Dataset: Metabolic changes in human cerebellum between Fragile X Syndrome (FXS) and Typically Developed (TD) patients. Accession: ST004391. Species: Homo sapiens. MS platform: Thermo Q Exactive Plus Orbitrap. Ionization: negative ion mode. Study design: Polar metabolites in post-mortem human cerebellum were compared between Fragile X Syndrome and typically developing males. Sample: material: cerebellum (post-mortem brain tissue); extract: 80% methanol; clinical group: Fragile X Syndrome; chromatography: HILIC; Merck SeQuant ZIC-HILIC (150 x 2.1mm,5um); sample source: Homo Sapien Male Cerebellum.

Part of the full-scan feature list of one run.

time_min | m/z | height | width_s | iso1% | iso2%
12.53 | 143.107 | 3.0e5 | 23 | - | -
12.56 | 96.968 | 3.1e5 | 19 | - | -
12.58 | 94.979 | 4.2e5 | 31 | - | -
12.58 | 91.021 | 2.3e5 | 13 | - | -
12.61 | 109.040 | 2.7e5 | 32 | 5 | -
12.66 | 89.023 | 6.3e5 | 19 | - | -
12.68 | 93.033 | 1.0e6 | 33 | - | -
12.70 | 106.040 | 5.9e5 | 6 | - | -
12.70 | 90.932 | 4.0e5 | 17 | - | -
12.75 | 106.040 | 7.3e5 | 4 | - | -
12.78 | 107.035 | 2.5e5 | 12 | - | -
12.80 | 320.063 | 6.4e5 | 10 | 13 | 3
12.80 | 90.932 | 3.9e5 | 12 | - | -
12.82 | 121.028 | 2.4e5 | 41 | 9 | -
12.85 | 106.040 | 1.0e6 | 4 | - | -
12.90 | 115.075 | 4.9e5 | 25 | - | -
12.90 | 96.968 | 2.7e5 | 9 | - | -
12.92 | 106.040 | 1.0e6 | 4 | - | -
12.92 | 89.023 | 5.7e5 | 6 | - | -
12.92 | 117.928 | 4.9e5 | 93 | - | -
12.92 | 94.979 | 3.7e5 | 10 | - | -
12.92 | 109.040 | 3.4e5 | 29 | - | -
12.97 | 173.104 | 2.1e6 | 17 | 6 | -
12.97 | 131.082 | 2.8e5 | 17 | - | -
12.99 | 195.086 | 2.3e5 | 19 | 8 | -
13.02 | 166.053 | 4.6e5 | 6 | - | -
13.04 | 116.927 | 4.2e6 | 58 | - | -
13.04 | 93.033 | 1.0e6 | 39 | - | -
13.04 | 90.932 | 4.2e5 | 25 | - | -
13.04 | 91.021 | 2.4e5 | 13 | - | -
13.07 | 94.979 | 4.0e5 | 10 | - | -
13.07 | 143.107 | 3.2e5 | 7 | - | -
13.07 | 146.024 | 2.3e5 | 224 | - | -
13.12 | 106.040 | 1.0e6 | 4 | 6 | -
13.12 | 89.023 | 5.3e5 | 9 | - | -
13.12 | 132.056 | 2.3e5 | 7 | - | -
13.12 | 145.051 | 2.3e5 | 6 | - | -
13.21 | 115.075 | 5.0e5 | 4 | - | -
13.26 | 96.968 | 2.4e5 | 17 | - | -
13.28 | 106.040 | 1.1e6 | 7 | - | -
13.28 | 89.023 | 5.6e5 | 9 | - | -
13.28 | 94.979 | 3.7e5 | 7 | - | -
13.36 | 166.054 | 5.2e5 | 10 | - | -
13.41 | 115.075 | 5.0e5 | 25 | - | -
13.41 | 91.021 | 2.4e5 | 22 | - | -
13.43 | 106.040 | 7.7e5 | 6 | - | -
13.43 | 143.107 | 3.2e5 | 19 | - | -
13.50 | 166.054 | 4.7e5 | 9 | - | -
13.53 | 93.033 | 1.0e6 | 13 | - | -
13.53 | 94.979 | 4.2e5 | 17 | - | -
13.55 | 106.040 | 6.0e5 | 4 | - | -
13.55 | 90.932 | 4.2e5 | 10 | - | -
13.58 | 96.968 | 2.4e5 | 12 | - | -
13.60 | 106.040 | 8.2e5 | 4 | - | -
13.60 | 121.028 | 2.5e5 | 29 | - | -
13.65 | 106.040 | 7.5e5 | 7 | - | -
13.79 | 106.040 | 1.6e6 | 6 | 6 | -
13.79 | 109.040 | 5.6e5 | 7 | - | -
13.79 | 83.024 | 4.6e5 | 6 | - | -
13.79 | 145.051 | 3.9e5 | 6 | - | -
13.79 | 132.056 | 2.8e5 | 15 | - | -
13.79 | 122.035 | 2.7e5 | 6 | - | -
13.79 | 148.051 | 2.6e5 | 6 | - | -
13.84 | 90.932 | 3.9e5 | 6 | - | -
13.87 | 93.033 | 9.7e5 | 19 | - | -
13.87 | 115.075 | 4.9e5 | 6 | - | -
13.94 | 90.932 | 4.1e5 | 6 | - | -
13.96 | 166.054 | 5.1e5 | 29 | - | -
13.96 | 107.035 | 3.3e5 | 10 | - | -
13.99 | 91.021 | 2.4e5 | 23 | - | -
14.01 | 89.023 | 4.9e5 | 9 | - | -
14.01 | 121.028 | 2.3e5 | 12 | - | -
14.03 | 106.040 | 9.8e5 | 19 | - | -
14.06 | 116.927 | 3.7e6 | 30 | - | -
14.11 | 90.932 | 4.1e5 | 6 | - | -
14.11 | 107.035 | 2.7e5 | 6 | - | -
14.16 | 166.053 | 5.1e5 | 7 | - | -
14.16 | 115.075 | 5.0e5 | 9 | - | -
14.23 | 166.053 | 5.0e5 | 17 | - | -
14.25 | 90.932 | 4.4e5 | 16 | - | -
14.28 | 106.040 | 7.2e5 | 6 | - | -
14.30 | 89.023 | 5.8e5 | 16 | - | -
14.33 | 115.075 | 5.3e5 | 9 | - | -
14.35 | 143.107 | 3.1e5 | 30 | - | -
14.35 | 91.021 | 2.3e5 | 20 | - | -
14.40 | 106.040 | 5.3e5 | 6 | - | -
14.40 | 121.028 | 2.4e5 | 10 | - | -
14.49 | 106.040 | 6.0e5 | 6 | - | -
14.52 | 166.053 | 4.9e5 | 15 | - | -
14.59 | 115.075 | 5.1e5 | 4 | - | -
14.62 | 106.040 | 9.1e5 | 9 | - | -
14.66 | 115.075 | 5.2e5 | 12 | - | -
14.71 | 116.927 | 3.7e6 | 17 | - | -
14.79 | 93.033 | 1.0e6 | 76 | - | -
14.81 | 89.023 | 5.2e5 | 12 | - | -
14.81 | 143.107 | 3.2e5 | 13 | - | -
14.93 | 115.075 | 5.5e5 | 9 | - | -
14.95 | 106.040 | 9.6e5 | 12 | - | -
14.95 | 107.035 | 3.4e5 | 13 | - | -
14.98 | 143.107 | 3.2e5 | 7 | - | -
15.05 | 121.028 | 2.5e5 | 64 | - | -
15.08 | 115.075 | 5.6e5 | 9 | - | -
15.08 | 89.023 | 5.5e5 | 23 | - | -
15.15 | 109.039 | 4.5e5 | 6 | - | -
15.15 | 94.979 | 4.1e5 | 90 | - | -
15.15 | 90.932 | 4.1e5 | 10 | - | -
15.15 | 132.056 | 2.4e5 | 7 | - | -
15.22 | 109.039 | 5.9e5 | 4 | 8 | -
15.22 | 107.035 | 5.0e5 | 4 | 7 | -
15.22 | 143.107 | 3.3e5 | 6 | - | -
15.22 | 131.035 | 2.5e5 | 6 | - | -
15.25 | 106.040 | 2.0e6 | 10 | - | -
15.25 | 107.035 | 7.7e5 | 6 | 5 | -
15.25 | 166.053 | 5.2e5 | 35 | - | -
15.25 | 145.051 | 4.6e5 | 7 | - | -
15.25 | 83.024 | 4.2e5 | 6 | - | -
15.25 | 148.051 | 3.2e5 | 10 | - | -
15.25 | 91.029 | 2.3e5 | 10 | - | -
15.29 | 90.932 | 3.8e5 | 6 | - | -
15.34 | 166.053 | 5.3e5 | 6 | - | -
15.34 | 109.040 | 3.7e5 | 16 | - | -
15.39 | 90.932 | 3.9e5 | 12 | - | -
15.44 | 115.075 | 5.7e5 | 10 | - | -
15.44 | 89.023 | 5.7e5 | 13 | - | -
15.46 | 166.053 | 5.1e5 | 6 | - | -
15.49 | 91.021 | 2.4e5 | 9 | - | -
15.49 | 94.992 | 2.3e5 | 94 | - | -
15.54 | 94.979 | 3.7e5 | 32 | - | -
15.56 | 90.932 | 4.4e5 | 46 | - | -
15.56 | 107.035 | 4.2e5 | 7 | 6 | -
15.61 | 106.040 | 1.4e6 | 13 | - | -
15.61 | 83.024 | 3.2e5 | 15 | - | -
15.61 | 145.051 | 2.9e5 | 9 | 8 | 6
15.63 | 107.035 | 4.4e5 | 12 | - | -
15.66 | 115.075 | 5.3e5 | 7 | - | -
15.68 | 89.023 | 5.2e5 | 10 | - | -
15.73 | 109.040 | 5.1e5 | 28 | - | -
15.75 | 93.033 | 1.0e6 | 48 | - | -
15.75 | 166.053 | 5.3e5 | 30 | - | -
15.78 | 121.028 | 2.4e5 | 12 | - | -
15.78 | 91.021 | 2.3e5 | 12 | - | -
15.83 | 143.107 | 3.0e5 | 6 | - | -
15.87 | 115.075 | 5.3e5 | 7 | - | -
15.92 | 143.107 | 3.4e5 | 6 | - | -
16.02 | 136.050 | 2.7e5 | 4 | - | -
16.02 | 121.028 | 2.4e5 | 6 | - | -
16.04 | 107.035 | 7.6e5 | 6 | 6 | -
16.04 | 109.040 | 7.1e5 | 12 | 5 | -
16.04 | 83.024 | 5.4e5 | 6 | - | -
16.04 | 145.051 | 4.8e5 | 6 | - | -
16.04 | 132.056 | 4.7e5 | 9 | 7 | -
16.04 | 122.035 | 3.7e5 | 6 | - | -
16.04 | 91.029 | 3.0e5 | 6 | - | -
16.04 | 131.035 | 2.4e5 | 6 | - | -
16.09 | 100.984 | 2.6e5 | 96 | - | -
16.12 | 94.979 | 3.6e5 | 13 | - | -
16.19 | 89.023 | 4.9e5 | 9 | - | -
16.21 | 166.053 | 4.6e5 | 7 | - | -
16.29 | 107.035 | 3.6e5 | 6 | 7 | -
16.29 | 94.979 | 3.4e5 | 9 | - | -
16.31 | 166.053 | 4.8e5 | 4 | - | -
16.33 | 107.035 | 5.2e5 | 6 | - | -
16.33 | 90.932 | 3.2e5 | 4 | - | -
16.36 | 100.984 | 3.8e5 | 9 | - | -
16.41 | 115.075 | 5.4e5 | 10 | - | -
16.41 | 89.023 | 5.1e5 | 6 | - | -
16.43 | 166.053 | 4.4e5 | 7 | - | -
